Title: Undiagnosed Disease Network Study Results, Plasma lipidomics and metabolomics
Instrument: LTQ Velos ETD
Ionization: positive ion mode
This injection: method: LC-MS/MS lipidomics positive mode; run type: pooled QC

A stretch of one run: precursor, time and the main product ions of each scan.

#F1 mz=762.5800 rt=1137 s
peak_list = [(184.036,999),(186.028,604),(185.021,541),(187.033,161),(499.353,24)]

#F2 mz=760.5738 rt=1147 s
peak_list = [(184.007,999),(185.019,288),(186.019,102)]

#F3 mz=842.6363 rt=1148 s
peak_list = [(184.073,999),(659.502,461),(146.982,146),(783.494,94),(637.511,87),(465.569,47),(473.485,44),(579.680,43),(124.999,40),(353.834,36),(431.823,36),(314.741,35),(159.099,34),(340.779,34),(116.152,33),(641.594,33),(596.578,33),(106.115,32),(127.085,32),(92.975,30),(187.781,30),(97.967,27)]

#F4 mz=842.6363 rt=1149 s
peak_list = [(784.540,999),(783.417,912),(810.571,179),(659.454,159),(184.086,69),(830.737,26),(782.392,22)]

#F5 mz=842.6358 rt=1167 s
peak_list = [(784.591,999),(810.708,185),(783.527,108),(782.782,50),(775.814,23)]

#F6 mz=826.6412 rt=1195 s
peak_list = [(184.073,999),(146.981,102),(645.639,89),(185.076,63),(468.560,62),(777.560,60),(409.421,56),(424.049,56),(725.182,53),(354.874,53),(402.953,52)]

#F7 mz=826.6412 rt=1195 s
peak_list = [(767.540,999),(794.537,852),(768.549,469),(766.546,257),(808.735,236),(464.479,225),(790.528,216),(643.719,176),(741.621,133),(797.275,133),(791.507,131),(784.487,118),(603.639,106),(781.703,105),(343.336,104),(185.146,94),(546.395,93),(183.980,82),(463.236,70),(788.492,65),(806.707,63),(682.382,59),(527.498,57),(765.776,56),(782.494,56),(742.616,56),(715.988,55),(807.591,54)]

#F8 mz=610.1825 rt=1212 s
peak_list = [(355.070,999),(221.084,357),(285.010,288),(281.051,220),(400.985,184),(149.045,181),(299.062,167),(266.999,140),(239.095,104),(415.037,101),(147.066,57),(418.995,54),(344.977,44),(326.966,34),(225.043,27),(167.056,23),(489.057,20)]

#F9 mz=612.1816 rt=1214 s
peak_list = [(357.068,999),(355.070,708),(356.070,468),(221.084,373),(149.045,258),(285.010,201),(281.051,198),(402.983,194),(287.007,165),(223.081,149),(283.049,148),(417.036,141),(299.062,127),(239.095,117),(301.059,115),(222.085,99),(266.999,88),(286.010,87),(282.052,81),(300.062,75),(400.984,68),(268.996,66),(147.066,64),(401.986,59),(420.993,54),(416.038,53),(415.036,49),(268.000,42)]

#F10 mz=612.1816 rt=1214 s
peak_list = [(357.030,999),(355.025,599),(356.036,418),(579.037,68),(595.048,50),(281.003,47),(283.129,46),(373.045,41),(221.035,40),(371.069,28),(223.056,25),(282.093,22)]

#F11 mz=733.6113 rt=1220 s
peak_list = [(184.073,999),(185.077,250),(186.078,104)]

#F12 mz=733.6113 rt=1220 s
peak_list = [(184.039,999),(185.047,310),(715.532,162),(186.076,125)]

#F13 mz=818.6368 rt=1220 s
peak_list = [(760.512,999),(759.461,300),(183.933,133),(758.475,35),(690.299,25)]

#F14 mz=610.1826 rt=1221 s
peak_list = [(355.070,999),(221.085,304),(285.010,218),(281.051,215),(149.045,149),(400.985,139),(299.062,137),(415.037,103),(266.999,96),(239.095,93),(418.996,45),(344.977,35),(147.066,33),(326.966,27),(489.056,24)]

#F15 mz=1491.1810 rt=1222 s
peak_list = [(943.586,999),(760.556,857),(731.577,521),(774.670,89),(745.591,29),(713.445,22)]

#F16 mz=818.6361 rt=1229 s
peak_list = [(760.598,999),(184.104,215),(759.574,144),(504.248,30),(677.341,29),(478.328,24),(506.440,21)]

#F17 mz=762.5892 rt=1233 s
peak_list = [(183.964,999),(184.972,290),(185.959,113)]

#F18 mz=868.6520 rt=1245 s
peak_list = [(810.582,999),(809.439,173),(808.480,106),(464.389,38),(783.467,30),(506.366,27),(504.420,22)]

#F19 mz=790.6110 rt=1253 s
peak_list = [(184.073,999),(186.078,406),(185.077,405),(187.081,83),(125.000,42)]

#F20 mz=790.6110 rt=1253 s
peak_list = [(184.027,999),(185.017,450),(185.978,392),(187.001,72),(747.425,34),(649.537,31)]

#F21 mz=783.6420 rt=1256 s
peak_list = [(183.973,999),(723.407,149),(765.602,144),(724.414,119),(599.543,37),(184.882,29),(600.498,24)]

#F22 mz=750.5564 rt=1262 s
peak_list = [(146.982,999),(184.073,476),(626.521,440),(604.539,306),(387.290,143),(625.518,131),(603.536,99),(607.382,81),(185.077,77),(551.322,62),(361.273,60),(495.262,42),(155.800,39),(344.215,37),(266.287,35),(677.887,35),(267.327,34),(370.878,33),(392.877,33),(396.098,33),(119.072,32)]

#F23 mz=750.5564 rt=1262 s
peak_list = [(626.484,999),(625.479,976),(390.195,151),(663.356,146),(364.207,124),(392.263,75),(387.217,73),(183.973,64),(604.550,54),(732.440,54),(603.571,31),(707.580,23),(361.290,21),(359.204,20)]

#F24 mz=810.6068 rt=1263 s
peak_list = [(750.462,999),(183.987,654),(751.466,356),(626.499,198),(749.446,98),(627.537,63),(792.623,62),(791.588,42),(184.974,42),(625.541,39),(630.642,26)]

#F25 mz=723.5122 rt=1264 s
peak_list = [(599.535,999),(664.475,669),(663.484,366),(625.549,255),(705.518,207),(598.606,177),(723.515,171),(706.529,163),(582.594,95),(184.148,92),(577.457,74),(605.479,48),(704.733,47),(607.701,45),(679.553,39),(572.692,38),(662.610,25),(588.342,24),(552.451,23),(652.285,22),(186.060,21),(291.284,21),(385.974,21),(237.144,20)]

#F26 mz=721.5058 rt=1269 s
peak_list = [(184.073,999),(185.077,307),(186.078,172),(125.000,21)]

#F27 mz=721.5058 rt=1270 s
peak_list = [(183.977,999),(184.980,300),(185.991,184),(480.306,95),(703.536,63),(479.335,58),(597.533,55),(661.347,35),(186.977,31),(575.495,29),(481.314,24)]

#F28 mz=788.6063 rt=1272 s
peak_list = [(184.073,999),(185.077,209),(186.078,64),(125.000,34)]

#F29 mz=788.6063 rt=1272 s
peak_list = [(184.038,999),(184.998,193),(504.238,82),(185.975,55),(745.537,31),(439.191,27)]

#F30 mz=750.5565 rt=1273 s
peak_list = [(184.073,999),(185.077,217),(603.535,183),(146.982,157),(186.078,81),(626.523,67),(361.273,63),(604.539,58),(390.275,45),(125.000,37),(148.034,37),(387.289,26),(625.523,24),(707.503,22),(95.085,21)]

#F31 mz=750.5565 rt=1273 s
peak_list = [(626.506,999),(390.250,769),(184.037,608),(707.613,578),(603.555,302),(625.508,261),(361.307,239),(732.478,218),(364.201,202),(609.600,191),(392.244,154),(184.970,121),(663.303,116),(387.269,109),(706.746,100),(604.556,91),(691.561,89),(729.126,69),(587.504,61),(733.563,59),(359.282,46),(715.806,46),(466.328,44),(608.434,39),(469.409,38),(627.792,33),(607.383,33),(633.447,25)]

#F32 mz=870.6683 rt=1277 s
peak_list = [(184.073,999),(682.506,37),(506.342,36),(106.099,35),(687.549,35),(595.389,35),(135.884,33),(146.981,32),(112.145,32),(336.332,32),(516.941,31),(406.399,29),(621.304,28)]

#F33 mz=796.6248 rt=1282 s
peak_list = [(184.064,999),(737.489,882),(613.516,212),(198.062,85),(185.036,74),(527.327,46),(526.281,29)]

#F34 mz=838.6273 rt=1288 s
peak_list = [(184.022,999),(779.539,116),(778.487,109),(184.976,83),(715.561,38),(791.632,38),(655.571,38),(185.961,21),(780.697,20),(761.521,20)]

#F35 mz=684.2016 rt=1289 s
peak_list = [(341.018,999),(359.029,758),(355.070,703),(221.084,464),(429.088,412),(149.045,299),(225.043,286),(281.051,187),(285.010,184),(400.984,165),(239.095,137),(299.062,131),(266.999,92),(207.032,89),(147.066,86),(475.003,83),(223.064,67),(418.995,44),(295.103,37),(167.055,34),(415.037,32),(489.057,29),(324.986,27)]

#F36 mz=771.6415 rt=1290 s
peak_list = [(183.993,999),(711.469,162),(753.556,146),(712.461,55),(184.890,35),(710.506,24)]

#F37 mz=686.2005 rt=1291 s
peak_list = [(343.015,999),(341.017,980),(361.026,865),(357.067,744),(359.029,717),(221.084,707),(355.070,636),(431.087,601),(149.045,557),(342.018,544),(225.043,488),(356.070,405),(360.029,373),(429.089,262),(285.009,252),(223.080,239),(281.051,235),(239.095,234),(402.981,215),(430.089,209),(222.084,186),(283.049,144),(207.032,141),(147.065,140),(299.061,136),(227.039,127),(477.003,123),(400.986,122)]

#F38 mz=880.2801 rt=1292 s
peak_list = [(237.080,999),(238.080,255),(239.076,230),(311.098,51),(163.060,45),(223.064,40),(313.096,27),(312.098,23)]

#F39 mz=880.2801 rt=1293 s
peak_list = [(831.125,999),(237.006,156),(830.226,134),(238.046,55),(238.986,43),(609.133,36),(608.167,24)]

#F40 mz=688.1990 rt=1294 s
peak_list = [(343.015,999),(361.026,787),(357.068,677),(221.084,425),(149.045,416),(344.016,398),(342.018,390),(345.014,364),(223.081,349),(431.086,340),(341.017,316),(362.028,316),(359.039,273),(363.025,272),(225.044,264),(358.069,260),(360.030,252),(433.086,249),(356.071,232),(432.087,228),(227.040,216),(283.048,181),(222.084,175),(355.069,174),(287.008,165),(281.052,154),(301.060,153),(404.980,139)]

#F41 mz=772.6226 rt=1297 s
peak_list = [(183.969,999),(197.984,222),(184.936,125),(675.490,21),(198.934,21)]

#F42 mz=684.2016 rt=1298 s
peak_list = [(341.018,999),(359.029,709),(355.070,702),(221.085,466),(429.089,412),(149.045,310),(225.043,269),(281.052,177),(285.010,164),(400.985,147),(239.095,136),(299.062,136),(207.033,92),(475.004,82),(147.066,76),(266.999,73),(223.064,68),(418.996,51),(167.056,42),(295.103,35),(415.038,27),(489.054,26)]

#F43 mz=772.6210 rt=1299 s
peak_list = [(184.022,999),(631.527,151),(198.039,107),(185.029,84),(630.555,37),(503.361,22)]

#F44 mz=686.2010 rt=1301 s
peak_list = [(343.016,999),(341.018,918),(361.026,871),(359.029,728),(221.084,710),(149.045,693),(357.068,649),(355.070,617),(342.019,480),(225.044,430),(431.087,399),(360.028,363),(356.071,359),(281.050,265),(239.095,232),(668.436,232),(223.081,220),(285.009,212),(429.092,184),(402.983,174),(147.066,172),(299.062,146),(227.040,141),(267.288,140),(283.048,140),(287.007,128),(226.044,117),(401.980,99)]

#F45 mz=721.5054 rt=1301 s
peak_list = [(184.073,999),(185.077,103),(125.000,35)]

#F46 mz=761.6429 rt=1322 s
peak_list = [(184.089,999),(185.062,316),(743.667,208),(186.067,119),(743.030,32)]

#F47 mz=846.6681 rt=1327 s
peak_list = [(184.073,999),(663.572,147),(146.982,136),(787.562,125),(651.154,76),(363.270,71),(414.951,66),(500.324,66),(358.191,64),(578.151,63),(377.318,60),(216.130,59),(442.264,59),(139.976,55),(102.139,48)]

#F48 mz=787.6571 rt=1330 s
peak_list = [(184.023,999),(185.099,167),(769.646,129),(186.103,28)]

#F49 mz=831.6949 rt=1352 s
peak_list = [(183.985,999),(813.618,124),(772.520,22)]

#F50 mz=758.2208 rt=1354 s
peak_list = [(281.051,999),(341.018,762),(299.062,710),(149.045,657),(415.037,563),(359.029,536),(221.085,499),(355.070,460),(225.043,319),(184.073,252),(344.977,190),(147.066,180),(239.095,157),(429.089,153),(285.010,143),(326.966,137),(207.033,95),(167.056,79),(266.999,75),(475.004,75),(400.984,65),(223.064,43),(460.952,33),(503.108,33),(324.987,27),(295.103,26),(209.012,22)]

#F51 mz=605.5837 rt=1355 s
peak_list = [(570.478,999),(588.493,868),(299.184,842),(346.256,750),(587.830,105),(569.657,73),(345.407,54),(300.166,41)]
